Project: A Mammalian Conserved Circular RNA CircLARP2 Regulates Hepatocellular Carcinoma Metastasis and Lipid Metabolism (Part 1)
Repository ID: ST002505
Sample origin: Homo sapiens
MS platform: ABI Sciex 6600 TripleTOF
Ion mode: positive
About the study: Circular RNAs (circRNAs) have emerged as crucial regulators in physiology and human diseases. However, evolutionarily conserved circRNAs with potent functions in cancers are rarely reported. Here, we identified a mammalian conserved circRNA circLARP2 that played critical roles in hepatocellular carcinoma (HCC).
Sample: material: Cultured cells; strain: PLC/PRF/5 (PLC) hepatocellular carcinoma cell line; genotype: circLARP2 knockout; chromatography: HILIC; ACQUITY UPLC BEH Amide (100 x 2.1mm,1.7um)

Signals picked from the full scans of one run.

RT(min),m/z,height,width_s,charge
17.45,273.257,9.7e6,6,-
17.45,201.163,9.4e6,6,-
17.45,815.707,7.7e6,9,-
17.45,566.521,7.2e6,9,-
17.45,885.726,5.7e6,8,1
17.45,961.827,4.1e6,8,-
17.45,982.869,3.4e6,9,-
17.45,870.748,3.4e6,8,-
17.45,285.257,3.3e6,6,-
17.45,789.732,3.2e6,7,-
17.46,287.273,1.4e7,6,1
17.46,233.226,1.0e7,6,-
17.46,614.586,7.8e6,4,1
17.46,587.539,6.7e6,7,-
17.46,219.210,6.4e6,4,-
17.46,679.565,6.0e6,7,-
17.46,535.473,5.9e6,8,1
17.46,533.492,4.9e6,8,-
17.46,910.799,4.5e6,4,-
17.46,261.257,4.1e6,6,-
17.46,299.273,3.6e6,6,-
17.46,255.210,3.5e6,5,-
17.46,381.351,3.4e6,5,-
17.46,910.732,3.2e6,6,-
17.46,761.586,3.1e6,13,-
17.46,815.746,2.9e6,7,1
17.46,621.486,2.8e6,8,-
17.46,221.226,2.4e6,4,-
17.46,675.606,2.2e6,5,-
17.47,243.210,2.0e7,6,1
17.47,259.242,1.6e7,6,1
17.47,1211.139,1.1e7,5,1
17.47,1242.109,8.7e6,5,1
17.47,561.486,5.6e6,8,-
17.47,245.226,4.4e6,6,-
17.47,205.195,2.9e6,6,-
17.47,737.696,2.3e6,4,-
17.47,686.584,2.1e6,4,-
17.47,271.241,2.0e6,5,-
17.48,257.226,1.8e7,6,1
17.48,832.774,1.4e7,8,1
17.48,367.335,1.1e7,7,1
17.48,229.195,9.5e6,6,-
17.48,247.242,9.2e6,7,-
17.48,1268.125,8.8e6,6,1
17.48,313.288,5.3e6,6,-
17.48,811.714,5.0e6,8,-
17.48,1216.093,3.6e6,4,1
17.48,788.614,2.7e6,8,-
17.48,235.242,2.2e6,5,-
17.48,217.107,1.9e6,5,-
17.49,1289.186,1.9e7,4,1
17.49,615.534,1.5e7,6,1
17.49,919.769,1.3e7,3,1
17.49,957.786,1.2e7,6,1
17.49,1017.935,9.0e6,4,1
17.49,983.803,6.5e6,6,1
17.49,1294.140,6.4e6,4,1
17.49,649.590,5.3e6,4,1
17.49,562.490,3.4e6,7,-
17.49,588.542,3.4e6,8,-
17.49,383.366,3.3e6,6,-
17.49,680.568,3.3e6,7,-
17.49,818.757,2.3e6,3,-
17.50,697.588,1.5e7,4,1
17.50,675.534,4.1e6,8,-
17.50,868.847,2.5e6,3,-
17.52,1004.861,2.4e7,5,1
17.52,913.760,2.2e7,3,1
17.52,936.835,2.2e7,3,1
17.52,942.843,1.5e7,4,1
17.52,589.553,1.1e7,4,-
17.52,1315.201,1.1e7,3,1
17.52,635.539,6.2e6,4,-
17.52,1067.942,5.8e6,3,1
17.52,636.541,4.7e6,3,-
17.52,1320.156,4.1e6,3,-
17.52,559.507,4.0e6,4,-
17.52,1009.819,3.6e6,3,-
17.52,939.773,3.3e6,4,-
17.52,940.781,3.3e6,3,-
17.52,613.555,3.2e6,3,-
17.52,383.330,2.8e6,7,-
17.52,897.798,2.2e6,4,-
17.52,598.592,1.8e6,3,-
17.53,940.830,2.5e7,5,1
17.53,891.776,1.9e7,4,1
17.53,692.633,1.6e7,4,1
17.53,651.533,1.5e7,5,1
17.53,887.744,9.1e6,3,-
17.53,865.758,8.7e6,4,1
17.53,599.502,6.8e6,8,1
17.53,968.858,4.0e6,3,-
17.53,311.236,3.3e6,4,-
17.53,1093.958,3.0e6,5,-
17.53,641.550,2.8e6,5,-
17.54,625.517,1.7e7,6,1
17.54,972.894,1.3e7,9,1
17.54,897.730,1.1e7,4,1
17.54,923.744,1.0e7,5,1
17.54,959.877,6.6e6,11,-
17.54,912.825,3.2e6,2,-
17.55,986.908,1.3e7,9,1
17.56,885.788,2.4e7,7,1
17.56,1762.588,9.9e6,6,1
17.56,948.888,6.9e6,15,-
17.56,1741.525,5.2e6,8,-
17.57,339.289,1.4e7,10,-
17.57,313.273,8.3e6,15,-
17.58,859.771,2.6e7,6,1
17.58,960.893,2.3e7,9,1
17.58,1709.550,2.2e7,5,1
17.58,946.876,1.8e7,15,1
17.58,934.874,1.4e7,8,1
17.58,1683.535,1.3e7,4,1
17.58,857.745,5.2e6,9,-
17.58,265.252,5.2e6,6,-
17.58,871.715,3.5e6,10,-
17.60,1761.583,1.1e7,5,-
17.61,907.841,1.3e7,9,1
17.61,966.844,6.8e6,10,-
17.61,1714.507,4.2e6,5,-
17.63,657.580,5.9e6,8,-
17.63,961.842,3.5e6,10,-
17.64,894.796,5.5e6,6,-
17.64,829.724,5.1e6,3,-
17.64,875.789,4.8e6,11,-
17.64,599.502,4.5e6,6,-
17.64,914.887,3.0e6,3,-
17.66,611.538,1.5e7,4,1
17.66,883.758,1.3e7,6,-
17.66,240.268,4.6e6,4,-
17.66,923.824,3.9e6,2,-
17.66,849.770,3.7e6,10,-
17.66,215.179,3.3e6,3,-
17.67,806.758,1.6e7,5,1
17.67,868.779,5.2e6,4,-
17.67,1004.861,5.0e6,5,1
17.67,837.730,4.3e6,4,-
17.67,547.471,3.0e6,9,-
17.67,949.761,2.4e6,4,-
17.67,573.487,1.7e6,6,-
17.67,933.787,2.4e7,4,1
17.67,749.619,1.7e7,3,1
17.67,651.533,1.3e7,10,-
17.67,655.564,1.1e7,6,1
17.67,585.523,5.9e6,4,1
17.67,259.242,4.3e6,4,-
17.67,889.760,4.3e6,8,-
17.67,844.741,4.1e6,3,-
17.67,822.752,4.0e6,11,-
17.67,383.330,1.9e6,3,-
17.68,885.808,2.1e7,7,-
17.68,775.634,1.2e7,4,1
17.68,959.804,1.1e7,4,1
17.68,1081.960,9.4e6,6,1
17.68,863.746,5.7e6,3,-
17.68,243.210,4.7e6,5,-
17.68,257.226,4.4e6,4,-
17.68,900.803,3.7e6,6,-
17.70,592.562,2.8e6,4,-
17.70,964.866,1.2e7,7,1
17.70,645.579,5.9e6,6,-
17.70,941.789,5.6e6,7,1
17.70,920.812,5.5e6,8,-
17.70,843.738,3.8e6,8,-
17.70,682.584,2.3e6,6,-
17.70,251.200,2.3e6,8,-
17.71,637.554,1.4e7,4,1
17.71,677.548,1.3e7,6,1
17.71,628.537,8.7e6,10,-
17.71,537.486,8.0e6,8,-
17.71,911.746,5.9e6,6,1
17.71,899.804,5.7e6,5,-
17.71,873.791,5.6e6,5,-
17.71,760.583,4.9e6,10,-
17.71,1000.924,4.8e6,5,1
17.71,937.759,4.4e6,6,1
17.71,1708.577,3.6e6,4,-
17.72,649.517,2.1e7,5,1
17.72,974.908,7.8e6,6,1
17.72,960.838,5.4e6,4,-
17.72,985.817,3.6e6,7,-
17.72,878.855,2.5e6,3,-
17.74,791.747,2.2e7,6,1
17.74,840.791,1.5e7,8,1
17.74,885.730,3.7e6,8,-
17.74,949.895,3.1e6,6,-
17.74,1011.833,2.7e6,4,-
17.74,943.799,2.6e6,4,-
17.74,898.778,2.4e6,3,-
17.75,908.809,1.5e7,5,-
17.75,1032.893,1.5e7,5,1
17.75,623.502,1.0e7,5,1
17.75,765.731,6.2e6,5,1
17.75,939.774,3.9e6,4,1
17.75,829.701,2.4e6,4,-
17.75,830.705,2.1e6,3,-
17.76,888.836,2.3e7,5,1
17.76,865.761,1.5e7,5,1
17.76,843.778,1.4e7,7,1
17.76,643.565,1.4e7,5,1
17.76,962.852,1.0e7,8,1
17.76,787.713,9.5e6,4,1
17.76,947.802,6.9e6,4,-
17.76,924.836,5.5e6,5,1
17.76,915.774,4.8e6,9,-
17.76,914.761,2.0e6,4,-
17.76,897.882,1.6e6,3,-
17.77,627.533,1.6e7,9,-
17.77,679.564,1.2e7,3,1
17.77,538.490,3.6e6,9,-
17.77,695.575,2.9e6,3,-
17.77,395.366,2.6e6,4,-
17.77,851.826,1.7e6,3,-
17.78,887.824,1.7e7,5,-
17.78,1324.184,1.5e7,3,1
17.78,968.862,1.5e7,4,1
17.78,653.549,1.4e7,7,1
17.78,846.790,1.0e7,3,1
17.78,383.366,7.8e6,3,-
17.78,820.774,7.4e6,5,1
17.78,872.804,6.0e6,7,1
17.78,615.569,5.3e6,6,1
17.78,898.820,3.6e6,7,-
17.78,615.534,3.5e6,6,-
17.79,912.836,2.2e7,13,1
17.79,591.567,1.3e7,4,1
17.79,663.606,6.6e6,5,-
17.79,521.455,2.4e6,10,-
17.80,613.554,1.2e7,5,1
17.80,577.554,7.2e6,2,-
17.80,951.775,3.6e6,9,-
17.80,896.878,3.4e6,3,-
17.80,950.851,2.8e6,8,-
17.80,994.877,2.2e6,3,-
17.81,381.350,5.0e6,3,-
17.81,870.797,3.8e6,6,-
17.81,566.557,3.7e6,2,-
17.82,233.226,2.3e7,6,1
17.82,1302.206,1.4e7,5,1
17.82,299.273,1.3e7,5,-
17.82,205.195,8.2e6,5,-
17.82,285.257,7.5e6,6,-
17.82,207.210,4.5e6,5,-
17.82,231.210,4.2e6,7,-
17.82,249.257,3.1e6,5,-
17.82,275.273,3.0e6,2,-
17.83,201.163,2.3e7,5,-
17.83,203.179,2.2e7,5,1
17.83,219.210,1.8e7,6,-
17.83,217.195,1.7e7,5,-
17.83,651.606,1.3e7,6,1
17.83,261.257,1.2e7,7,-
17.83,245.226,1.1e7,6,-
17.83,255.210,8.8e6,6,-
17.83,221.226,7.5e6,5,-
17.83,235.241,5.9e6,5,-
17.83,925.760,4.6e6,9,-
17.83,1014.939,4.2e6,4,1
17.83,241.195,4.0e6,6,-
17.84,247.242,2.1e7,6,1
17.84,313.288,1.6e7,7,1
17.84,642.617,1.3e7,6,1
17.84,988.923,9.1e6,10,-
17.84,737.695,8.6e6,7,1
17.84,895.809,7.7e6,8,1
17.84,888.810,7.1e6,4,-
17.84,327.304,6.1e6,6,-
17.84,271.241,5.1e6,8,-
17.84,367.335,4.0e6,13,-
17.85,694.648,2.3e7,7,1
17.85,1345.249,1.2e7,7,1
17.85,1276.189,7.6e6,4,1
17.85,805.762,4.2e6,7,-
17.85,217.837,3.6e6,16,-
17.87,523.507,2.3e7,6,1
17.87,575.539,1.7e7,7,1
17.87,1267.201,1.1e7,4,1
17.87,963.912,6.2e6,6,-
17.87,797.777,5.0e6,6,-
17.87,552.542,3.7e6,11,-
17.88,848.805,2.4e7,9,1
17.88,578.559,3.7e6,9,-
17.89,989.928,6.4e6,8,-
17.89,921.823,5.4e6,6,1
17.89,831.779,4.0e6,7,-
17.89,630.616,3.8e6,3,-
17.90,938.851,2.0e7,10,1
17.90,639.569,9.0e6,6,-
17.90,857.755,8.4e6,5,1
17.90,796.773,6.4e6,8,-
17.90,962.907,6.2e6,8,-
17.90,899.744,5.3e6,5,-
17.90,699.604,5.1e6,6,-
17.90,926.765,4.2e6,8,-
17.90,562.527,3.5e6,11,-
17.91,720.664,1.4e7,5,1
17.91,1014.940,4.4e6,3,-
17.91,588.542,4.4e6,3,-
17.91,949.895,3.7e6,5,-
17.91,383.330,2.6e6,10,-
17.92,240.268,1.3e7,4,-
17.92,961.817,9.0e6,4,1
17.92,1333.248,8.2e6,4,1
17.92,651.533,3.3e6,7,-
17.92,367.284,2.5e6,2,-
17.93,629.549,2.3e7,10,1
17.93,808.773,1.7e7,4,1
17.93,1008.893,1.6e7,6,1
17.93,865.761,1.5e7,3,1
17.93,839.745,1.5e7,3,1
17.93,751.634,1.1e7,4,1
17.93,1307.231,9.6e6,3,1
17.93,901.836,6.3e6,4,-
17.93,891.776,5.2e6,3,-
17.93,725.618,4.6e6,3,-
17.93,1011.909,4.1e6,4,-
17.93,632.632,3.8e6,5,-
17.93,1033.965,3.8e6,4,-
17.93,1006.878,3.7e6,3,-
17.93,987.835,2.9e6,2,-
17.93,665.621,2.7e6,2,-
17.94,964.868,1.1e7,8,1
17.94,301.288,9.0e6,4,-
17.94,682.649,8.9e6,6,1
17.94,601.554,5.1e6,5,-
17.94,687.603,4.9e6,5,-
17.94,602.522,3.8e6,10,-
17.94,656.633,3.6e6,4,-
17.94,677.549,3.0e6,8,-
17.95,772.695,2.2e7,4,1
17.95,972.889,2.1e7,7,1
17.95,923.801,1.6e7,5,1
17.95,917.873,1.1e7,8,-
17.95,1034.909,1.0e7,8,1
17.95,949.816,8.6e6,5,1
17.95,777.651,6.2e6,4,-
17.95,1060.926,5.5e6,5,1
17.95,926.852,4.0e6,2,-
17.95,381.351,3.0e6,5,-
17.95,761.587,2.7e6,34,-
17.96,617.549,2.6e7,7,1
17.96,593.549,2.5e7,8,1
17.96,565.518,1.3e7,6,1
17.96,897.784,1.1e7,6,-
17.96,893.791,1.1e7,9,-
17.96,688.607,4.0e6,3,-
17.96,681.580,3.5e6,11,-
17.96,665.587,3.3e6,4,-
17.97,871.811,1.7e7,8,1
17.97,655.565,6.4e6,9,-
17.97,962.853,4.5e6,5,1
17.97,671.597,4.2e6,7,-
17.97,936.840,3.7e6,5,-
17.97,803.667,3.5e6,5,1
17.97,307.299,3.5e6,4,-
17.98,617.585,2.4e7,8,-
17.98,1681.594,1.6e7,4,1
17.98,509.492,1.4e7,6,1
17.98,1707.607,6.8e6,4,1
17.98,858.738,5.9e6,6,-
17.98,649.591,3.6e6,5,-
17.98,998.906,3.5e6,8,-
17.98,933.906,3.4e6,3,-
17.98,884.752,3.0e6,5,-
17.98,871.770,2.2e6,5,-
17.99,1655.578,1.6e7,4,1
17.99,920.899,9.8e6,5,1
17.99,906.885,8.9e6,3,1
17.99,1686.551,5.2e6,5,1
17.99,1348.266,4.4e6,13,-
17.99,894.881,3.6e6,5,-
17.99,786.599,3.5e6,20,-
17.99,524.475,3.2e6,12,-
17.99,947.923,3.0e6,7,-
17.99,990.882,3.0e6,6,-
18.01,1629.563,8.7e6,4,1
18.01,1660.532,7.5e6,4,1
18.01,1635.520,4.7e6,3,-
18.01,656.568,3.5e6,9,-
18.01,880.868,2.9e6,4,-
18.01,628.537,2.1e6,7,-
18.02,535.508,2.5e7,7,1
18.02,857.734,1.0e7,7,-
18.02,1632.570,3.9e6,3,-
18.02,644.568,3.0e6,10,-
18.02,831.718,2.8e6,4,-
18.03,695.574,1.7e7,5,1
18.03,874.822,1.3e7,12,1
18.03,994.857,1.1e7,5,1
18.03,894.794,7.9e6,8,-
18.03,996.895,5.1e6,7,1
18.03,895.887,4.1e6,4,-
18.04,900.837,7.3e6,12,-
18.04,680.569,2.1e6,4,-
18.05,926.852,3.4e6,5,-
18.05,968.840,2.4e6,4,-
18.06,940.868,1.5e7,11,1
18.06,989.852,9.4e6,5,1
